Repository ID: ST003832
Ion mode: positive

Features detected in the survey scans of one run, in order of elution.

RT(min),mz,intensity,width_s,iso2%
15.95,89.107,4.7e5,8,-
15.95,172.133,2.2e5,414,-
16.00,709.790,4.2e4,6,-
16.08,72.081,4.2e5,112,-
16.08,228.196,2.3e5,512,-
16.13,400.887,5.3e4,207,24
16.31,163.071,1.8e5,149,-
16.44,276.195,2.0e5,446,-
16.50,322.910,4.5e4,224,-
16.57,176.103,5.6e4,33,-
16.73,164.067,2.5e5,380,-
16.96,367.093,9.0e4,76,-
16.99,138.091,5.9e4,506,-
17.12,208.154,4.5e4,401,-
17.17,274.994,6.6e4,185,-
17.17,346.982,4.1e4,171,-
17.25,176.139,1.0e5,67,-
17.38,146.980,1.9e5,53,-
17.43,72.081,3.9e5,8,-
17.43,158.165,1.6e5,102,-
17.43,375.937,6.5e4,160,-
17.53,452.880,5.1e4,144,-
17.63,197.017,9.0e4,143,-
17.66,135.076,4.6e5,33,-
17.69,351.937,9.4e4,151,-
17.74,221.017,4.2e4,154,-
17.76,297.960,7.8e4,112,-
17.76,273.960,5.3e4,113,-
17.84,146.980,2.5e5,23,-
17.87,374.903,1.1e5,118,-
17.97,145.986,4.0e4,65,-
18.00,179.035,1.4e5,57,-
18.00,181.034,6.3e4,57,-
18.05,144.928,1.8e5,62,-
18.05,143.040,1.2e5,149,-
18.05,296.926,8.1e4,40,-
18.05,164.930,6.5e4,34,-
18.07,186.944,1.4e5,42,14
18.07,202.922,5.8e4,31,-
18.07,362.897,4.9e4,14,-
18.07,218.949,4.6e4,19,-
18.07,184.920,4.1e4,11,-
18.10,226.936,1.2e5,11,-
18.10,292.908,8.8e4,9,-
18.10,250.891,6.8e4,14,-
18.10,290.884,4.7e4,9,-
18.13,464.844,5.0e4,9,-
18.20,245.233,5.1e4,36,-
18.23,128.913,8.4e4,6,-
18.25,140.972,1.9e5,18,-
18.30,84.963,1.3e5,6,-
18.30,75.055,9.3e4,240,-
18.30,226.904,9.1e4,7,-
18.30,203.223,5.8e4,23,-
18.35,129.139,3.8e5,138,-
18.35,128.945,3.2e5,10,-
18.35,84.963,1.7e5,6,-
18.35,75.199,7.2e4,23,-
18.38,180.964,1.5e5,19,-
18.38,292.876,1.4e5,36,-
18.40,659.777,3.6e5,26,-
18.40,969.777,2.5e5,28,-
18.40,235.013,2.3e5,9,-
18.40,801.313,1.5e5,22,-
18.40,696.849,1.5e5,9,-
18.40,169.003,1.2e5,13,-
18.40,77.641,7.5e4,10,-
18.43,771.782,4.2e5,22,-
18.43,815.747,2.7e5,20,-
18.43,315.905,2.0e5,28,-
18.43,700.767,1.7e5,25,-
18.43,248.931,1.6e5,23,-
18.43,82.089,1.3e5,15,-
18.43,275.028,1.2e5,34,-
18.43,329.005,9.9e4,519,-
18.43,85.219,6.1e4,10,-
18.45,234.908,4.1e5,26,-
18.45,615.813,3.5e5,26,-
18.45,593.807,3.1e5,29,-
18.45,128.963,2.8e5,35,-
18.45,168.938,2.1e5,22,-
18.45,128.937,1.9e5,35,-
18.45,689.773,1.7e5,19,-
18.45,104.008,1.6e5,25,-
18.45,70.753,1.3e5,20,-
18.45,91.420,8.3e4,20,-
18.47,813.774,4.0e5,25,-
18.47,739.312,3.6e5,17,-
18.47,519.839,3.2e5,19,-
18.47,128.964,2.9e5,32,-
18.47,340.903,2.8e5,31,-
18.47,274.790,2.0e5,29,-
18.47,960.258,1.9e5,9,-
18.47,728.822,1.8e5,19,-
18.47,147.169,1.7e5,54,-
18.47,765.739,1.7e5,10,-
18.47,234.898,1.6e5,13,-
18.47,168.888,1.3e5,31,-
18.47,84.970,8.2e4,10,-
18.50,870.701,4.7e5,25,-
18.50,603.820,4.6e5,23,-
18.50,404.886,3.9e5,26,-
18.50,274.922,3.6e5,25,-
18.50,699.795,3.1e5,25,-
18.50,209.972,2.7e5,29,-
18.50,711.755,2.7e5,25,-
18.50,656.832,2.6e5,23,-
18.50,827.741,1.9e5,10,-
18.50,435.855,1.7e5,16,-
18.50,559.855,1.7e5,22,-
18.50,846.746,1.5e5,9,-
18.50,462.877,1.4e5,13,-
18.50,686.830,1.4e5,13,-
18.50,844.728,1.2e5,6,-
18.50,741.285,1.2e5,15,-
18.50,413.859,1.1e5,13,-
18.50,80.085,1.1e5,20,-
18.50,357.908,9.8e4,10,-
18.50,82.026,9.5e4,32,-
18.52,72.081,4.4e5,35,-
18.52,550.838,4.1e5,20,-
18.52,625.802,2.7e5,12,-
18.52,908.745,2.6e5,23,-
18.52,793.764,2.5e5,28,-
18.52,317.916,2.2e5,19,-
18.52,781.302,2.0e5,20,-
18.52,981.738,1.8e5,17,-
18.52,994.703,1.7e5,20,-
18.52,213.110,1.5e5,34,-
18.52,77.642,1.4e5,7,-
18.52,142.967,1.2e5,26,-
18.52,316.906,1.1e5,15,-
18.52,86.974,8.7e4,17,-
18.55,677.813,4.2e5,20,-
18.55,84.963,4.1e5,25,-
18.55,234.077,3.8e5,35,-
18.55,528.856,3.5e5,13,-
18.55,976.665,3.4e5,16,-
18.55,105.042,3.4e5,13,-
18.55,939.748,3.2e5,16,-
18.55,169.980,3.1e5,35,-
18.55,949.265,3.0e5,17,-
18.55,526.831,3.0e5,26,-
18.55,740.783,3.0e5,23,-
18.55,751.773,2.8e5,19,-
18.55,896.286,2.7e5,9,-
18.55,938.279,2.5e5,13,-
18.55,666.321,2.5e5,16,-
18.55,876.276,2.5e5,16,-
18.55,497.856,2.4e5,19,-
18.55,488.869,2.4e5,31,-
18.55,663.846,2.2e5,19,-
18.55,728.321,2.2e5,19,-
18.55,70.315,2.2e5,23,-
18.55,919.740,2.2e5,12,-
18.55,705.837,1.9e5,15,-
18.55,675.339,1.8e5,13,-
18.55,79.646,1.8e5,15,-
18.55,834.285,1.7e5,17,-
18.55,740.815,1.6e5,19,-
18.55,73.196,1.6e5,26,-
18.55,75.200,1.5e5,23,-
18.55,88.978,1.4e5,15,-
18.55,210.943,1.4e5,26,-
18.55,921.711,1.4e5,12,-
18.55,792.293,1.4e5,15,-
18.55,888.706,1.3e5,15,-
18.55,98.309,1.3e5,10,-
18.55,100.752,1.0e5,12,-
18.55,84.531,8.0e4,7,-
18.55,89.416,7.3e4,13,-
18.57,687.800,4.4e5,23,-
18.57,926.784,4.1e5,19,-
18.57,594.803,3.7e5,22,-
18.57,824.765,3.5e5,9,-
18.57,897.756,3.3e5,22,-
18.57,678.770,3.0e5,22,-
18.57,572.805,3.0e5,17,-
18.57,413.265,2.5e5,16,-
18.57,888.740,2.5e5,19,-
18.57,72.758,2.4e5,23,-
18.57,991.259,2.0e5,17,-
18.57,717.331,2.0e5,16,-
18.57,624.330,1.9e5,13,-
18.57,835.756,1.9e5,17,-
18.57,102.055,1.6e5,151,-
18.57,356.913,1.5e5,35,-
18.57,72.757,1.2e5,23,-
18.57,731.757,1.1e5,17,-
18.57,215.125,9.8e4,26,-
18.57,103.194,8.0e4,12,-
18.59,645.810,4.6e5,22,-
18.59,959.757,4.5e5,26,-
18.59,855.764,4.3e5,12,-
18.59,466.842,3.8e5,17,-
18.59,170.950,3.5e5,31,-
18.59,889.745,3.5e5,12,-
18.59,583.810,2.8e5,26,-
18.59,398.884,2.8e5,26,-
18.59,970.746,2.8e5,26,-
18.59,686.329,2.5e5,28,-
18.59,823.294,2.4e5,22,-
18.59,697.320,2.2e5,17,-
18.59,773.755,2.2e5,17,-
18.59,700.796,2.0e5,15,-
18.59,79.647,1.9e5,7,-
18.59,70.754,1.7e5,17,-
18.59,770.312,1.7e5,23,-
18.59,422.884,1.6e5,31,-
18.59,941.720,1.5e5,15,-
18.59,102.974,1.5e5,20,-
18.59,332.868,1.2e5,31,-
18.59,70.314,1.1e5,28,-
18.59,107.641,1.1e5,16,-
18.59,77.204,9.7e4,10,-
18.62,128.961,4.5e5,23,-
18.62,862.810,4.3e5,25,-
18.62,625.787,3.9e5,20,-
18.62,801.813,3.5e5,23,-
18.62,886.763,3.3e5,26,-
18.62,340.860,2.9e5,32,-
18.62,316.920,2.6e5,29,-
18.62,972.720,2.3e5,29,-
18.62,918.268,2.1e5,13,-
18.62,340.864,2.1e5,23,-
18.62,865.284,2.0e5,16,-
18.62,212.033,1.8e5,31,-
18.62,708.311,1.8e5,16,-
18.62,759.321,1.7e5,19,-
18.62,73.195,1.0e5,29,-
18.64,487.867,4.7e5,19,-
18.64,667.792,4.1e5,12,-
18.64,729.792,4.0e5,22,-
18.64,634.850,2.6e5,28,-
18.64,128.970,2.5e5,19,-
18.64,590.856,2.4e5,20,-
18.64,762.764,2.1e5,23,-
18.64,644.339,2.0e5,13,-
18.64,128.941,1.9e5,26,-
18.64,718.831,1.8e5,32,-
18.64,532.833,1.6e5,25,-
18.64,789.819,1.2e5,10,-
18.64,253.931,1.1e5,7,-
18.64,604.322,9.9e4,6,-
18.64,100.752,8.2e4,10,-
18.67,539.847,4.0e5,23,-
18.67,761.794,2.1e5,28,-
18.67,466.856,1.5e5,26,-
18.69,709.782,3.1e5,26,-
18.69,877.743,2.2e5,13,-
18.69,594.833,1.8e5,31,-
18.69,655.330,1.5e5,29,-
18.69,765.739,1.3e5,10,-
18.69,169.005,1.2e5,35,-
18.72,128.969,3.0e5,12,-
18.74,128.974,1.5e5,10,-
18.74,484.895,1.3e5,18,-
18.74,74.060,1.2e5,6,-
18.74,292.908,1.0e5,13,-
18.74,178.123,8.8e4,22,-
18.76,128.994,3.6e5,9,-
18.76,250.949,1.9e5,34,-
18.76,286.928,1.1e5,15,-
18.76,329.005,9.5e4,81,-
18.79,128.966,1.7e5,28,-
18.79,128.942,1.7e5,12,-
18.79,186.944,9.7e4,21,-
18.79,378.878,8.8e4,7,-
18.79,247.166,8.8e4,75,-
18.79,206.943,5.0e4,19,-
18.81,136.062,9.5e4,82,-
18.81,90.055,6.2e4,75,-
18.84,90.091,9.2e4,18,-
18.84,101.071,7.3e4,49,-
18.84,113.071,5.8e4,16,-
18.84,93.021,4.4e4,10,-
18.86,226.936,1.1e5,19,-
18.86,114.091,5.2e4,71,-
18.86,129.077,4.4e4,12,-
18.89,163.071,6.4e4,61,-
18.89,245.233,5.4e4,54,-
18.89,398.872,4.6e4,7,-
18.89,148.060,4.2e4,52,-
18.91,128.916,3.0e5,9,-
18.91,172.153,6.9e4,69,-
18.91,99.055,4.8e4,46,-
18.94,75.055,7.2e4,74,-
18.94,103.955,6.8e4,71,-
18.94,358.880,5.0e4,13,-
18.96,72.081,4.4e5,17,-
18.96,191.128,2.1e5,71,-
18.96,140.972,1.8e5,28,-
18.96,180.964,1.6e5,31,-
18.96,327.008,9.5e4,75,-
18.96,313.143,5.7e4,12,-
18.96,213.160,5.4e4,71,-
18.96,100.112,5.4e4,71,-
18.96,420.331,5.2e4,68,-
18.99,692.783,6.7e4,11,-
19.01,608.803,7.8e4,15,-
19.04,462.820,3.3e5,14,-
19.04,568.783,1.9e5,11,-
19.04,480.856,1.9e5,12,-
19.04,502.812,1.8e5,12,-
19.04,524.821,1.1e5,12,-
19.04,564.838,9.0e4,15,-
19.04,608.777,9.0e4,12,-
19.04,436.840,8.6e4,11,-
19.04,648.820,8.5e4,9,-
19.04,754.783,7.9e4,8,-
19.04,820.733,5.1e4,9,-
19.06,312.892,2.8e5,12,-
19.06,418.856,2.3e5,14,-
19.06,440.838,1.9e5,14,-
19.06,268.902,1.6e5,14,-
19.06,502.838,1.5e5,14,-
19.06,396.874,1.5e5,12,-
19.06,228.909,1.4e5,12,-
19.06,542.857,1.3e5,12,-
19.06,586.821,1.0e5,14,-
19.06,330.876,1.0e5,11,-
19.06,546.803,9.7e4,11,-
19.06,670.802,9.1e4,12,-
19.06,674.746,7.7e4,14,-
19.06,652.766,7.5e4,9,-
19.06,714.766,7.4e4,12,-
19.06,630.784,7.3e4,11,-
19.06,732.802,5.5e4,9,-
19.06,358.853,5.4e4,9,-
19.06,624.749,4.6e4,11,-
19.06,690.721,4.4e4,6,-
19.09,224.912,3.2e5,12,-
19.09,478.794,1.8e5,11,-
19.09,584.758,1.1e5,8,-
19.09,518.787,1.1e5,9,-
19.09,456.812,1.1e5,9,-
19.09,558.830,9.8e4,11,-
19.09,144.933,8.6e4,11,-
19.09,518.812,7.4e4,11,-
19.09,144.934,7.1e4,15,-
19.09,195.123,5.8e4,66,-
19.09,646.757,5.6e4,6,-
19.09,144.974,5.6e4,14,-
19.09,664.794,5.6e4,9,-
19.09,580.812,5.2e4,11,-
19.09,602.794,5.1e4,9,-
19.09,624.776,5.0e4,8,-
19.09,708.757,4.5e4,6,-
19.11,372.829,3.8e5,11,-
19.11,350.847,2.5e5,12,-
19.11,412.822,2.4e5,9,-
19.11,434.830,1.3e5,11,-
19.11,412.847,8.2e4,14,-
19.11,600.732,6.3e4,9,-
19.11,686.775,6.0e4,8,-
19.11,562.776,5.5e4,8,-
19.11,534.761,5.4e4,8,-
19.11,540.795,5.3e4,9,-
19.11,374.827,5.2e4,11,-
19.14,494.768,1.4e5,9,-
19.14,496.830,9.4e4,11,-
19.14,170.096,9.2e4,84,-
19.14,472.786,9.0e4,9,-
19.14,160.894,6.4e4,8,-
19.14,596.786,5.8e4,12,-
19.14,88.112,5.5e4,68,-
19.14,534.786,5.2e4,11,-
19.14,556.768,4.7e4,8,-
19.14,144.920,4.7e4,18,-
19.14,284.876,4.3e4,15,-
19.14,680.767,4.2e4,8,-
19.14,640.749,4.1e4,8,-
19.14,618.767,4.1e4,9,-
19.16,428.796,1.6e5,11,-
19.16,328.865,1.5e5,15,-
19.16,80.954,1.4e5,23,-
19.16,574.804,8.1e4,14,-
19.16,450.804,7.8e4,12,-
19.16,240.886,6.7e4,17,-
19.16,390.801,6.1e4,11,-
19.16,550.735,4.7e4,8,-
19.16,696.741,4.6e4,9,-
19.16,616.704,4.6e4,9,-
19.16,656.724,4.5e4,6,-
19.16,430.793,4.2e4,6,-
19.19,388.803,2.8e5,11,-
19.19,366.821,2.2e5,14,-
19.19,244.883,1.2e5,17,-
19.19,510.742,1.1e5,9,-
19.19,512.804,8.4e4,12,-
19.19,712.715,5.7e4,12,-
19.19,196.938,4.3e4,15,-
19.22,202.892,1.9e5,17,-
19.22,324.829,1.1e5,14,-
19.22,444.770,1.1e5,11,-
19.22,428.821,1.0e5,14,-
19.22,466.778,8.4e4,14,-
19.22,488.760,6.5e4,12,-
19.22,612.760,6.4e4,14,-
19.22,368.819,4.6e4,12,-
